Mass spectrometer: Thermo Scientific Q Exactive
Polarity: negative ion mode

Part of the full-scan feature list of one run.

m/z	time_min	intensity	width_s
184.062	4.92	8.3e4	26
305.115	4.95	4.7e4	26
371.102	4.97	8.0e4	26
343.499	5.02	3.8e4	75
143.028	5.32	5.3e4	44
196.064	5.32	4.5e4	57
677.999	5.39	5.1e4	51
870.678	5.41	4.3e4	18
885.551	5.41	3.9e4	60
837.509	5.41	3.6e4	29
759.501	5.46	3.6e4	40
836.510	5.49	3.8e4	10
70.965	5.51	5.6e4	44
141.029	5.51	5.5e4	44
301.108	5.53	8.1e4	26
729.005	5.53	3.9e4	54
838.340	5.56	4.3e4	7
173.004	5.58	1.4e5	12
649.499	5.63	4.2e4	20
875.339	5.63	4.2e4	37
698.662	5.63	3.8e4	26
928.342	5.66	4.3e4	26
919.506	5.66	4.0e4	36
759.501	5.68	4.2e4	10
729.336	5.71	4.0e4	10
335.125	5.73	1.6e5	29
371.102	5.73	8.4e4	26
947.009	5.75	5.1e4	45
870.678	5.75	4.4e4	12
498.657	5.75	3.8e4	10
106.041	5.82	3.4e5	10
755.507	5.82	3.9e4	66
916.512	5.87	6.2e4	52
483.321	5.90	3.9e4	26
704.499	5.92	6.0e4	10
142.919	5.92	5.8e4	52
72.923	5.92	4.8e4	28
333.110	5.92	4.6e4	31
440.483	5.92	4.2e4	6
603.666	5.95	4.5e4	9
355.485	5.95	4.3e4	32
942.682	5.95	3.8e4	35
728.672	5.97	4.2e4	15
918.009	5.97	4.0e4	12
622.665	5.97	4.0e4	9
981.344	6.02	4.3e4	54
703.502	6.04	4.6e4	73
764.008	6.07	4.5e4	48
870.677	6.09	4.6e4	19
769.333	6.09	4.0e4	9
566.999	6.12	5.3e4	35
254.971	6.12	3.9e4	71
891.009	6.14	5.4e4	13
925.013	6.14	5.2e4	26
249.978	6.14	4.6e4	19
372.304	6.19	7.4e4	120
440.482	6.19	7.1e4	30
623.330	6.19	6.3e4	17
819.673	6.19	4.9e4	27
227.087	6.21	7.0e4	24
768.668	6.21	5.3e4	43
624.662	6.21	4.8e4	26
691.340	6.21	4.7e4	53
273.484	6.21	4.1e4	26
478.661	6.21	3.6e4	19
875.336	6.24	7.8e4	13
248.080	6.24	6.8e4	50
732.666	6.24	5.6e4	20
593.501	6.24	5.4e4	77
730.502	6.24	3.7e4	10
167.997	6.26	9.1e4	30
729.005	6.26	7.2e4	33
749.003	6.26	6.8e4	13
705.498	6.26	4.9e4	9
534.990	6.26	4.8e4	14
193.893	6.26	4.6e4	62
620.003	6.26	4.6e4	90
218.934	6.26	4.0e4	13
463.488	6.26	3.7e4	35
586.664	6.28	7.7e4	23
694.335	6.28	7.0e4	33
946.676	6.28	6.4e4	22
891.010	6.28	6.1e4	24
982.011	6.28	5.0e4	27
499.324	6.28	5.0e4	43
696.998	6.28	5.0e4	37
497.992	6.28	4.7e4	24
392.985	6.28	4.2e4	13
600.491	6.31	7.7e4	46
502.319	6.31	5.4e4	40
184.000	6.31	4.1e4	9
108.046	6.33	1.3e5	44
168.136	6.33	9.8e4	30
356.483	6.33	6.6e4	50
696.332	6.33	6.3e4	29
819.007	6.33	5.9e4	35
205.040	6.33	5.6e4	34
467.982	6.33	5.4e4	14
695.667	6.36	6.3e4	38
676.002	6.36	5.6e4	68
918.009	6.36	4.8e4	16
71.014	6.36	4.5e4	29
755.507	6.36	4.3e4	9
187.039	6.38	7.8e4	53
585.998	6.38	5.3e4	16
121.053	6.38	5.0e4	32
836.343	6.38	4.1e4	24
161.047	6.40	8.2e4	27
170.071	6.40	5.9e4	17
607.660	6.40	4.9e4	23
379.491	6.40	4.1e4	9
925.012	6.43	6.0e4	14
555.323	6.43	5.8e4	19
945.343	6.43	5.7e4	68
890.011	6.43	5.2e4	11
208.935	6.43	4.7e4	9
802.671	6.45	1.1e5	49
820.339	6.45	5.1e4	9
205.047	6.47	1.9e5	42
221.042	6.47	7.8e4	49
656.669	6.47	5.6e4	11
821.006	6.47	5.2e4	33
139.060	6.47	5.0e4	27
759.500	6.47	4.4e4	22
489.990	6.47	3.9e4	19
123.065	6.47	3.6e4	10
786.003	6.50	1.1e5	76
94.005	6.50	5.5e4	23
904.759	6.50	5.4e4	9
179.094	6.50	4.8e4	17
140.922	6.52	7.8e4	43
159.066	6.52	6.3e4	20
494.484	6.52	5.7e4	24
424.992	6.52	5.4e4	23
323.012	6.52	5.0e4	29
758.503	6.52	4.8e4	17
393.278	6.55	1.1e5	133
207.044	6.55	6.6e4	43
330.476	6.55	5.7e4	16
355.485	6.55	5.0e4	24
182.003	6.55	4.4e4	13
118.041	6.57	3.2e5	50
183.061	6.57	2.9e5	53
769.333	6.57	4.5e4	17
661.994	6.57	4.4e4	11
215.071	6.59	1.0e5	20
173.072	6.59	7.0e4	7
916.512	6.59	5.6e4	16
202.058	6.59	5.0e4	14
108.057	6.59	4.1e4	13
140.923	6.62	9.2e4	10
70.927	6.62	8.9e4	16
142.918	6.62	8.8e4	17
623.332	6.62	7.9e4	41
167.997	6.62	7.3e4	21
218.934	6.62	6.2e4	26
203.052	6.64	1.6e5	24
293.176	6.64	1.3e5	47
917.511	6.64	8.3e4	37
943.513	6.64	6.9e4	27
566.999	6.64	5.8e4	9
749.003	6.64	5.5e4	14
89.043	6.64	5.1e4	46
909.342	6.64	3.7e4	16
137.083	6.67	1.1e5	23
704.500	6.67	6.1e4	7
534.326	6.67	5.9e4	19
733.998	6.67	5.5e4	10
892.007	6.67	5.3e4	45
467.982	6.67	5.2e4	11
165.078	6.69	3.1e5	21
220.031	6.69	1.6e5	47
590.658	6.69	5.4e4	10
251.115	6.71	6.9e4	13
329.153	6.71	4.2e4	21
219.141	6.74	5.9e4	44
500.655	6.74	5.7e4	20
312.909	6.74	4.8e4	10
755.506	6.74	4.5e4	10
943.014	6.76	1.0e5	72
606.995	6.76	8.5e4	56
390.988	6.76	8.1e4	59
945.344	6.76	6.8e4	21
74.024	6.78	1.1e5	53
607.660	6.78	9.6e4	27
703.501	6.78	6.3e4	23
180.947	6.81	5.3e4	73
221.053	6.81	5.0e4	17
179.035	6.86	7.2e4	9
118.001	6.86	4.3e4	14
835.344	6.88	1.6e5	40
443.325	6.88	1.3e5	16
838.340	6.88	7.8e4	67
149.024	6.88	7.8e4	86
696.333	6.88	5.6e4	34
660.663	6.90	1.5e5	40
768.003	6.90	1.4e5	17
677.666	6.90	1.1e5	37
839.504	6.90	9.5e4	56
978.017	6.90	8.2e4	6
947.008	6.90	8.2e4	29
243.028	6.90	7.5e4	16
241.031	6.93	1.8e5	17
252.055	6.93	9.7e4	7
171.056	6.93	7.0e4	14
625.994	6.95	2.2e5	83
479.992	6.95	2.1e5	30
598.494	6.95	2.0e5	70
640.999	6.95	1.5e5	60
766.671	6.95	1.5e5	56
496.328	6.95	1.4e5	47
697.997	6.95	1.4e5	37
837.508	6.95	1.3e5	11
587.996	6.95	1.3e5	31
140.923	6.95	1.2e5	21
678.332	6.95	1.2e5	26
70.927	6.95	1.2e5	20
142.919	6.95	1.2e5	20
840.669	6.95	1.1e5	27
781.010	6.95	1.1e5	43
519.321	6.95	1.0e5	63
87.946	6.95	9.2e4	20
72.923	6.95	9.1e4	20
980.013	6.95	8.9e4	63
195.889	6.95	8.7e4	20
841.335	6.95	7.9e4	21
193.893	6.95	6.9e4	34
890.511	6.95	6.3e4	17
89.943	6.95	6.2e4	13
917.011	6.95	5.6e4	17
146.967	6.98	4.2e5	27
836.010	6.98	4.0e5	31
434.491	6.98	3.8e5	23
426.989	6.98	3.2e5	37
517.324	6.98	2.8e5	28
380.490	6.98	2.6e5	56
542.494	6.98	2.4e5	16
944.013	6.98	2.1e5	13
439.484	6.98	1.8e5	27
658.667	6.98	1.7e5	23
873.342	6.98	1.6e5	51
568.996	6.98	1.6e5	41
642.996	6.98	1.5e5	21
479.326	6.98	1.4e5	20
433.493	6.98	1.3e5	10
482.655	6.98	1.3e5	47
874.008	6.98	1.3e5	60
429.652	6.98	1.3e5	29
461.659	6.98	1.3e5	31
925.679	6.98	1.3e5	13
800.009	6.98	1.3e5	13
549.997	6.98	1.2e5	26
872.011	6.98	1.2e5	44
604.997	6.98	1.1e5	23
176.953	6.98	1.1e5	36
606.995	6.98	1.1e5	14
328.983	6.98	1.0e5	21
196.973	6.98	1.0e5	69
329.982	6.98	9.9e4	59
411.318	6.98	9.9e4	23
440.482	6.98	9.8e4	23
926.345	6.98	9.3e4	24
143.970	6.98	8.9e4	18
639.002	6.98	8.7e4	6
876.005	6.98	8.6e4	33
622.666	6.98	8.4e4	23
593.501	6.98	8.2e4	20
756.505	6.98	7.9e4	27
837.674	6.98	7.7e4	43
534.993	6.98	6.9e4	8
704.501	6.98	6.0e4	13
355.485	6.98	5.7e4	11
496.994	7.00	3.6e5	37
276.480	7.00	3.6e5	30
551.994	7.00	3.5e5	31
516.659	7.00	3.3e5	39
444.656	7.00	3.3e5	31
838.673	7.00	3.3e5	60
352.989	7.00	3.2e5	47
492.487	7.00	3.2e5	31
487.494	7.00	3.1e5	47
553.325	7.00	2.9e5	31
426.323	7.00	2.8e5	13
428.320	7.00	2.8e5	36
514.994	7.00	2.7e5	28
277.478	7.00	2.6e5	21
172.098	7.00	2.6e5	13
385.482	7.00	2.6e5	63
550.663	7.00	2.5e5	10
446.654	7.00	2.5e5	30
300.985	7.00	2.5e5	17
480.658	7.00	2.5e5	27
326.488	7.00	2.4e5	40
481.989	7.00	2.4e5	8
274.483	7.00	2.3e5	20
570.994	7.00	2.1e5	28
595.498	7.00	2.1e5	80
519.987	7.00	2.0e5	23
409.321	7.00	2.0e5	17
553.992	7.00	2.0e5	17
501.654	7.00	1.9e5	30
425.658	7.00	1.9e5	10
481.323	7.00	1.9e5	53
462.324	7.00	1.8e5	39
641.664	7.00	1.7e5	21
518.655	7.00	1.6e5	29
541.496	7.00	1.6e5	30
408.655	7.00	1.6e5	24
178.950	7.00	1.5e5	40
410.652	7.00	1.4e5	24
545.490	7.00	1.4e5	17
571.992	7.00	1.4e5	11
803.337	7.00	1.3e5	20
555.323	7.00	1.2e5	8
604.332	7.00	1.2e5	20
639.668	7.00	1.2e5	53
567.998	7.00	1.2e5	20
486.496	7.00	1.1e5	63
928.342	7.00	1.1e5	16
675.669	7.00	1.0e5	33
572.991	7.00	9.9e4	14
698.662	7.00	9.8e4	29
925.013	7.00	9.8e4	21
478.660	7.00	9.6e4	30
624.662	7.00	9.2e4	24
980.679	7.00	8.8e4	43
728.006	7.00	8.7e4	54
918.508	7.00	8.5e4	26
194.976	7.00	8.3e4	50
330.980	7.00	7.9e4	31
254.971	7.00	7.9e4	20
356.483	7.00	7.4e4	26
357.482	7.00	7.1e4	57
180.947	7.00	5.7e4	10
110.917	7.02	4.2e5	47
783.007	7.02	3.8e5	27
693.337	7.02	3.8e5	41
427.654	7.02	3.7e5	31
445.322	7.02	3.7e5	40
836.675	7.02	3.7e5	8
445.988	7.02	3.7e5	20
438.485	7.02	3.6e5	18
275.481	7.02	3.4e5	46
466.984	7.02	3.3e5	66
552.660	7.02	3.2e5	40
840.004	7.02	3.0e5	62
697.331	7.02	3.0e5	23
500.988	7.02	2.8e5	53
596.497	7.02	2.7e5	91
551.328	7.02	2.7e5	53
513.996	7.02	2.7e5	66
622.000	7.02	2.6e5	16
443.991	7.02	2.6e5	21
783.672	7.02	2.6e5	51
784.338	7.02	2.5e5	17
543.493	7.02	2.5e5	17
730.004	7.02	2.4e5	8
428.986	7.02	2.3e5	16
692.671	7.02	2.3e5	18
624.996	7.02	2.3e5	13
677.001	7.02	2.2e5	21
642.330	7.02	2.1e5	24
766.005	7.02	2.1e5	17
304.979	7.02	2.0e5	28
569.995	7.02	2.0e5	16
640.334	7.02	2.0e5	14
606.328	7.02	2.0e5	8
801.341	7.02	1.9e5	11
405.993	7.02	1.9e5	17
544.492	7.02	1.9e5	64
406.991	7.02	1.8e5	51
802.671	7.02	1.8e5	30
463.655	7.02	1.8e5	26
514.661	7.02	1.7e5	14
692.005	7.02	1.7e5	21
785.669	7.02	1.7e5	30
786.335	7.02	1.7e5	7
447.319	7.02	1.7e5	37
307.974	7.02	1.6e5	31
765.340	7.02	1.6e5	18
872.676	7.02	1.6e5	13
802.005	7.02	1.6e5	17
659.332	7.02	1.5e5	24
659.998	7.02	1.5e5	23
587.330	7.02	1.5e5	9
333.477	7.02	1.5e5	27
386.481	7.02	1.5e5	18
360.978	7.02	1.5e5	44
459.994	7.02	1.5e5	62
658.001	7.02	1.4e5	20
605.663	7.02	1.4e5	7
767.337	7.02	1.4e5	13
874.674	7.02	1.4e5	16
787.001	7.02	1.4e5	39
834.679	7.02	1.4e5	17
599.492	7.02	1.3e5	60
594.500	7.02	1.3e5	41
588.661	7.02	1.3e5	11
764.008	7.02	1.3e5	9
464.321	7.02	1.3e5	54
